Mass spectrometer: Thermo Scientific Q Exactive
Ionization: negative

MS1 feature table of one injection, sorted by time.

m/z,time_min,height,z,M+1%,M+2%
134.865,7.22,4.3e5,-,-,-
134.866,7.22,2.7e5,-,-,-
165.078,7.22,2.2e5,-,-,-
136.863,7.22,2.1e5,-,-,-
188.035,7.22,2.0e5,-,-,-
147.066,7.22,1.6e5,-,-,-
203.052,7.25,2.3e5,-,-,-
224.165,7.25,1.5e5,-,-,-
137.083,7.25,6.6e4,-,-,-
620.002,7.25,4.8e4,-,-,-
838.005,7.27,4.4e5,-,-,-
178.051,7.27,4.4e5,-,-,-
544.491,7.27,1.5e5,-,-,-
409.320,7.27,1.4e5,-,-,-
730.668,7.27,1.3e5,-,-,-
140.922,7.27,1.3e5,-,-,-
70.927,7.27,1.2e5,-,-,-
142.918,7.27,1.2e5,-,-,-
840.668,7.27,1.1e5,-,-,-
87.946,7.27,9.4e4,-,-,-
72.923,7.27,9.1e4,-,-,-
195.888,7.27,9.0e4,-,-,-
606.994,7.27,7.7e4,-,-,-
925.011,7.27,7.3e4,-,-,-
193.893,7.27,7.0e4,-,-,-
677.997,7.27,5.6e4,-,-,-
494.483,7.27,5.0e4,-,-,-
674.337,7.27,4.2e4,-,-,-
410.985,7.29,4.1e5,-,-,-
837.340,7.29,3.0e5,-,-,-
836.009,7.29,3.0e5,-,-,-
466.983,7.29,2.8e5,-,-,-
444.656,7.29,2.6e5,-,-,-
553.324,7.29,2.1e5,-,-,-
596.496,7.29,2.1e5,-,-,-
595.497,7.29,1.8e5,-,-,-
622.998,7.29,1.8e5,-,-,-
642.329,7.29,1.3e5,-,-,-
944.010,7.29,1.2e5,-,-,-
835.010,7.29,1.1e5,-,-,-
784.004,7.29,9.5e4,-,-,-
599.491,7.29,9.1e4,-,-,-
945.341,7.29,9.0e4,-,-,-
594.499,7.29,8.9e4,-,-,-
587.329,7.29,7.8e4,-,-,-
355.484,7.29,7.4e4,-,-,-
980.677,7.29,6.3e4,-,-,-
947.007,7.29,5.4e4,-,-,-
944.511,7.29,5.2e4,-,-,-
112.914,7.29,4.7e4,-,-,-
392.984,7.29,4.5e4,-,-,-
352.989,7.32,2.9e5,-,-,-
500.987,7.32,2.6e5,-,-,-
516.991,7.32,2.6e5,-,-,-
492.486,7.32,2.2e5,-,-,-
623.996,7.32,2.1e5,1,61,58
597.494,7.32,1.8e5,-,-,-
543.492,7.32,1.5e5,-,-,-
433.492,7.32,1.2e5,-,-,-
328.983,7.32,9.9e4,-,-,-
549.996,7.32,9.5e4,-,-,-
661.329,7.32,6.0e4,-,-,-
540.497,7.32,5.4e4,-,-,-
593.501,7.32,5.3e4,-,-,-
699.326,7.32,4.3e4,-,-,-
252.973,7.34,3.6e5,-,-,-
302.981,7.34,3.6e5,-,-,-
446.653,7.34,2.1e5,-,-,-
839.005,7.34,2.1e5,-,-,-
542.494,7.34,1.4e5,-,-,-
598.493,7.34,1.4e5,-,-,-
731.333,7.34,1.1e5,-,-,-
176.952,7.34,1.1e5,-,-,-
235.049,7.34,8.9e4,-,-,-
696.332,7.34,8.2e4,-,-,-
180.946,7.34,7.8e4,-,-,-
478.660,7.34,6.7e4,-,-,-
728.671,7.34,6.5e4,-,-,-
358.480,7.34,6.4e4,-,-,-
200.931,7.34,5.8e4,-,-,-
804.667,7.34,5.6e4,-,-,-
819.006,7.34,5.0e4,-,-,-
513.995,7.37,2.2e5,-,-,-
785.669,7.37,1.4e5,-,-,-
606.328,7.37,1.2e5,-,-,-
874.672,7.37,1.1e5,-,-,-
802.670,7.37,1.1e5,-,-,-
660.663,7.37,1.1e5,-,-,-
781.674,7.37,9.4e4,3,77,-
440.482,7.37,9.1e4,-,-,-
767.335,7.37,9.0e4,-,-,-
729.335,7.37,9.0e4,-,-,-
695.000,7.37,8.7e4,-,-,-
943.013,7.37,8.6e4,2,76,-
781.009,7.37,8.3e4,-,-,-
927.674,7.37,8.3e4,-,-,-
356.483,7.37,8.2e4,-,-,-
231.953,7.37,7.5e4,-,-,-
675.001,7.37,7.2e4,-,-,-
925.677,7.37,7.2e4,-,-,-
870.676,7.37,5.8e4,-,-,-
237.003,7.37,5.7e4,-,-,-
704.499,7.37,5.1e4,-,-,-
348.998,7.37,4.4e4,-,-,-
497.659,7.39,4.4e5,1,17,-
487.494,7.39,2.2e5,-,-,-
785.003,7.39,2.1e5,-,-,-
621.999,7.39,1.7e5,-,-,-
659.997,7.39,1.6e5,-,-,-
550.662,7.39,1.6e5,-,-,-
783.671,7.39,1.5e5,-,-,-
946.008,7.39,1.0e5,-,-,-
945.010,7.39,9.9e4,-,-,-
605.662,7.39,8.3e4,-,-,-
391.653,7.39,8.3e4,-,-,-
691.338,7.39,7.4e4,-,-,-
732.665,7.39,7.2e4,-,-,-
534.990,7.39,5.3e4,-,-,-
585.998,7.39,5.2e4,-,-,-
948.006,7.39,5.1e4,-,-,-
604.331,7.39,5.0e4,-,-,-
805.333,7.39,5.0e4,-,-,-
233.045,7.39,4.3e4,-,-,-
438.485,7.41,3.0e5,-,-,-
697.330,7.41,2.8e5,-,-,-
838.671,7.41,2.5e5,-,-,-
553.991,7.41,1.8e5,-,-,-
873.341,7.41,1.4e5,-,-,-
730.002,7.41,1.4e5,1,58,-
482.654,7.41,1.2e5,-,-,-
569.994,7.41,1.2e5,-,-,-
836.508,7.41,1.0e5,-,-,-
675.668,7.41,9.5e4,-,-,-
803.335,7.41,8.5e4,-,-,-
586.663,7.41,8.3e4,-,-,-
764.672,7.41,7.8e4,-,-,-
643.660,7.41,7.7e4,-,-,-
468.980,7.41,7.4e4,-,-,-
835.509,7.41,6.9e4,-,-,-
424.992,7.41,6.2e4,-,-,-
890.008,7.41,6.0e4,1,83,-
600.490,7.41,5.6e4,-,-,-
483.985,7.41,5.5e4,-,-,-
112.999,7.41,5.1e4,-,-,-
465.652,7.41,4.5e4,-,-,-
232.924,7.41,4.4e4,-,-,-
329.923,7.41,4.4e4,-,-,-
171.004,7.41,4.2e4,-,-,-
145.026,7.41,4.2e4,-,-,-
695.998,7.44,4.0e5,1,17,-
693.336,7.44,3.3e5,1,25,-
692.670,7.44,2.3e5,1,26,-
405.992,7.44,1.6e5,-,-,-
464.320,7.44,1.4e5,-,-,-
642.995,7.44,1.0e5,-,-,-
461.658,7.44,1.0e5,-,-,-
678.996,7.44,9.8e4,-,-,-
495.662,7.44,6.7e4,-,-,-
929.670,7.44,4.2e4,-,-,-
490.489,7.46,4.6e5,-,-,-
694.002,7.46,4.4e5,-,-,-
840.003,7.46,2.6e5,1,37,-
434.491,7.46,2.5e5,-,-,-
443.990,7.46,2.1e5,-,-,-
514.994,7.46,1.7e5,3,114,-
258.921,7.46,1.7e5,-,-,-
333.477,7.46,1.5e5,-,-,-
143.027,7.46,1.3e5,-,-,-
141.029,7.46,1.3e5,-,-,-
658.000,7.46,1.3e5,-,-,-
196.973,7.46,1.2e5,-,-,-
190.054,7.46,1.1e5,-,-,-
589.326,7.46,9.7e4,-,-,-
545.489,7.46,9.7e4,-,-,-
196.063,7.46,9.5e4,-,-,-
141.973,7.46,8.8e4,-,-,-
800.007,7.46,7.7e4,-,-,-
497.991,7.46,7.2e4,-,-,-
623.330,7.46,7.0e4,-,-,-
944.677,7.46,6.1e4,-,-,-
661.994,7.46,5.8e4,-,-,-
549.331,7.46,5.1e4,-,-,-
603.665,7.46,4.9e4,-,-,-
435.489,7.48,4.0e5,-,-,-
426.988,7.48,3.3e5,-,-,-
552.659,7.48,2.3e5,-,-,-
380.489,7.48,2.0e5,-,-,-
835.342,7.48,1.7e5,-,-,-
765.338,7.48,1.4e5,-,-,-
570.993,7.48,1.3e5,-,-,-
692.005,7.48,1.3e5,-,-,-
677.664,7.48,1.1e5,-,-,-
479.325,7.48,1.0e5,-,-,-
872.009,7.48,1.0e5,-,-,-
72.963,7.48,9.3e4,-,-,-
567.997,7.48,8.6e4,-,-,-
786.001,7.48,8.5e4,-,-,-
89.997,7.48,6.4e4,-,-,-
546.488,7.48,6.3e4,-,-,-
978.014,7.48,5.6e4,-,-,-
917.509,7.48,5.4e4,-,-,-
946.675,7.48,5.1e4,-,-,-
436.488,7.51,4.7e5,-,-,-
384.483,7.51,4.3e5,-,-,-
437.486,7.51,4.2e5,-,-,-
696.664,7.51,3.2e5,1,17,-
516.658,7.51,3.2e5,-,-,-
445.321,7.51,2.9e5,-,-,-
836.674,7.51,2.5e5,1,25,-
300.984,7.51,2.1e5,-,-,-
783.006,7.51,2.0e5,-,-,-
479.991,7.51,1.6e5,-,-,-
519.986,7.51,1.5e5,-,-,-
731.999,7.51,1.4e5,-,-,-
782.340,7.51,1.3e5,-,-,-
872.675,7.51,1.3e5,-,-,-
837.507,7.51,1.3e5,-,-,-
70.965,7.51,1.2e5,-,-,-
493.485,7.51,1.2e5,-,-,-
143.028,7.51,1.2e5,-,-,-
838.504,7.51,1.2e5,-,-,-
874.006,7.51,1.2e5,-,-,-
519.321,7.51,1.0e5,-,-,-
871.343,7.51,9.9e4,-,-,-
87.999,7.51,9.7e4,-,-,-
621.000,7.51,9.6e4,-,-,-
329.981,7.51,9.5e4,-,-,-
639.667,7.51,9.1e4,-,-,-
357.481,7.51,8.9e4,-,-,-
572.990,7.51,8.5e4,-,-,-
571.991,7.51,8.4e4,-,-,-
679.661,7.51,8.0e4,-,-,-
194.065,7.51,8.0e4,-,-,-
604.997,7.51,7.7e4,-,-,-
733.330,7.51,7.0e4,-,-,-
838.339,7.51,5.9e4,-,-,-
231.992,7.51,5.9e4,-,-,-
247.981,7.51,4.8e4,-,-,-
331.978,7.51,4.8e4,-,-,-
656.668,7.51,4.7e4,-,-,-
350.995,7.51,4.4e4,-,-,-
532.992,7.51,4.4e4,-,-,-
332.478,7.53,3.9e5,-,-,-
459.994,7.53,1.4e5,-,-,-
659.331,7.53,1.4e5,-,-,-
410.652,7.53,1.3e5,-,-,-
676.999,7.53,1.1e5,-,-,-
804.000,7.53,1.1e5,-,-,-
164.035,7.53,1.0e5,-,-,-
499.323,7.53,1.0e5,-,-,-
554.656,7.53,8.8e4,-,-,-
499.988,7.53,8.7e4,-,-,-
486.495,7.53,8.2e4,-,-,-
129.940,7.53,7.9e4,-,-,-
892.005,7.53,7.4e4,-,-,-
201.967,7.53,7.1e4,-,-,-
841.334,7.53,6.0e4,-,-,-
249.978,7.53,6.0e4,-,-,-
131.035,7.53,5.8e4,-,-,-
943.345,7.53,5.3e4,-,-,-
233.950,7.53,5.3e4,-,-,-
463.488,7.53,4.7e4,-,-,-
445.987,7.56,2.6e5,-,-,-
784.337,7.56,1.5e5,-,-,-
216.981,7.56,1.1e5,-,-,-
143.970,7.56,9.3e4,-,-,-
194.976,7.56,8.3e4,-,-,-
620.002,7.56,5.7e4,-,-,-
747.004,7.56,4.8e4,-,-,-
517.989,7.58,4.2e5,1,34,-
110.917,7.58,4.0e5,-,-,-
427.654,7.58,3.1e5,-,-,-
276.479,7.58,2.8e5,-,-,-
326.487,7.58,2.3e5,-,-,-
429.651,7.58,1.5e5,-,-,-
425.657,7.58,1.4e5,-,-,-
518.655,7.58,1.3e5,3,110,-
412.982,7.58,1.2e5,-,-,-
439.483,7.58,1.2e5,-,-,-
462.324,7.58,1.2e5,-,-,-
678.330,7.58,1.2e5,-,-,-
386.480,7.58,1.1e5,-,-,-
766.669,7.58,1.1e5,-,-,-
640.332,7.58,1.1e5,-,-,-
278.476,7.58,9.9e4,-,-,-
254.970,7.58,6.5e4,-,-,-
749.001,7.58,6.5e4,-,-,-
928.340,7.58,6.3e4,-,-,-
980.011,7.58,5.8e4,-,-,-
500.322,7.60,4.1e5,-,-,-
488.492,7.60,3.9e5,-,-,-
146.967,7.60,3.5e5,-,-,-
491.488,7.60,3.3e5,-,-,-
496.993,7.60,3.0e5,-,-,-
428.319,7.60,3.0e5,-,-,-
517.323,7.60,2.3e5,-,-,-
426.323,7.60,2.3e5,-,-,-
428.985,7.60,2.3e5,-,-,-
551.327,7.60,2.2e5,-,-,-
837.007,7.60,2.2e5,-,-,-
277.478,7.60,1.8e5,-,-,-
480.657,7.60,1.8e5,-,-,-
496.328,7.60,1.6e5,-,-,-
658.666,7.60,1.5e5,-,-,-
304.978,7.60,1.5e5,-,-,-
697.996,7.60,1.5e5,-,-,-
458.995,7.60,1.5e5,-,-,-
406.990,7.60,1.4e5,-,-,-
307.974,7.60,1.4e5,-,-,-
178.949,7.60,1.4e5,-,-,-
568.996,7.60,1.3e5,-,-,-
641.664,7.60,1.3e5,-,-,-
447.319,7.60,1.3e5,-,-,-
413.980,7.60,1.3e5,-,-,-
360.977,7.60,1.1e5,-,-,-
443.324,7.60,1.1e5,-,-,-
834.677,7.60,1.0e5,-,-,-
800.673,7.60,9.8e4,-,-,-
541.495,7.60,9.7e4,-,-,-
502.318,7.60,9.5e4,-,-,-
942.015,7.60,8.9e4,-,-,-
330.980,7.60,8.7e4,-,-,-
392.318,7.60,7.7e4,-,-,-
842.000,7.60,7.3e4,-,-,-
657.335,7.60,7.0e4,-,-,-
483.319,7.60,6.5e4,-,-,-
819.671,7.60,5.9e4,-,-,-
555.322,7.60,5.9e4,-,-,-
198.970,7.60,5.8e4,-,-,-
349.996,7.60,5.7e4,-,-,-
229.956,7.60,4.9e4,-,-,-
593.500,7.60,4.5e4,-,-,-
197.884,7.60,4.4e4,-,-,-
222.010,7.60,4.3e4,-,-,-
275.481,7.63,3.2e5,-,-,-
385.482,7.63,2.8e5,-,-,-
551.993,7.63,2.5e5,-,-,-
839.337,7.63,2.1e5,-,-,-
359.978,7.63,2.0e5,-,-,-
481.322,7.63,1.8e5,-,-,-
514.661,7.63,1.7e5,-,-,-
766.004,7.63,1.5e5,-,-,-
801.339,7.63,1.3e5,-,-,-
587.995,7.63,1.3e5,-,-,-
834.011,7.63,1.3e5,-,-,-
676.334,7.63,1.3e5,-,-,-
411.318,7.63,1.2e5,-,-,-
222.077,7.63,1.1e5,-,-,-
768.000,7.63,1.1e5,-,-,-
408.655,7.63,1.1e5,-,-,-
802.004,7.63,1.0e5,-,-,-
927.008,7.63,1.0e5,-,-,-
698.661,7.63,9.6e4,-,-,-
786.334,7.63,9.3e4,-,-,-
926.343,7.63,8.9e4,-,-,-
588.660,7.63,8.2e4,-,-,-
197.958,7.63,7.3e4,-,-,-
768.665,7.63,6.6e4,-,-,-
464.486,7.63,5.7e4,-,-,-
622.665,7.63,4.8e4,-,-,-
274.483,7.65,2.1e5,-,-,-
640.998,7.65,1.6e5,-,-,-
481.988,7.65,1.2e5,-,-,-
786.999,7.65,8.9e4,-,-,-
875.337,7.65,7.0e4,-,-,-
534.324,7.65,4.9e4,-,-,-
158.082,7.67,2.6e5,-,-,-
329.092,7.67,1.5e5,-,-,-
159.085,7.67,1.3e5,-,-,-
108.029,7.67,8.8e4,-,-,-
145.070,7.67,8.6e4,-,-,-
273.484,7.67,5.8e4,-,-,-
198.954,7.70,2.7e5,-,-,-
144.066,7.70,9.0e4,-,-,-
124.991,7.70,8.7e4,-,-,-
276.931,7.70,8.0e4,-,-,-
139.007,7.70,5.8e4,-,-,-
118.001,7.70,4.7e4,-,-,-
157.062,7.70,4.2e4,-,-,-
208.061,7.70,4.2e4,-,-,-
312.908,7.72,1.0e5,-,-,-
182.002,7.72,8.7e4,-,-,-
237.003,7.72,7.4e4,-,-,-
183.999,7.72,7.3e4,-,-,-
76.012,7.72,4.6e4,-,-,-
235.005,7.72,4.5e4,-,-,-
257.925,7.72,4.4e4,-,-,-
126.905,7.75,3.7e5,-,-,-
88.004,7.75,1.1e5,-,-,-
146.866,7.75,9.6e4,-,-,-
132.954,7.75,7.6e4,-,-,-
314.905,7.75,4.9e4,-,-,-
210.931,7.77,2.6e5,-,-,-
130.889,7.77,1.2e5,-,-,-
128.892,7.77,1.1e5,-,-,-
252.941,7.77,9.8e4,-,-,-
144.869,7.77,9.3e4,-,-,-
365.011,7.77,7.5e4,-,-,-
108.902,7.77,7.3e4,-,-,-
209.934,7.77,6.4e4,-,-,-
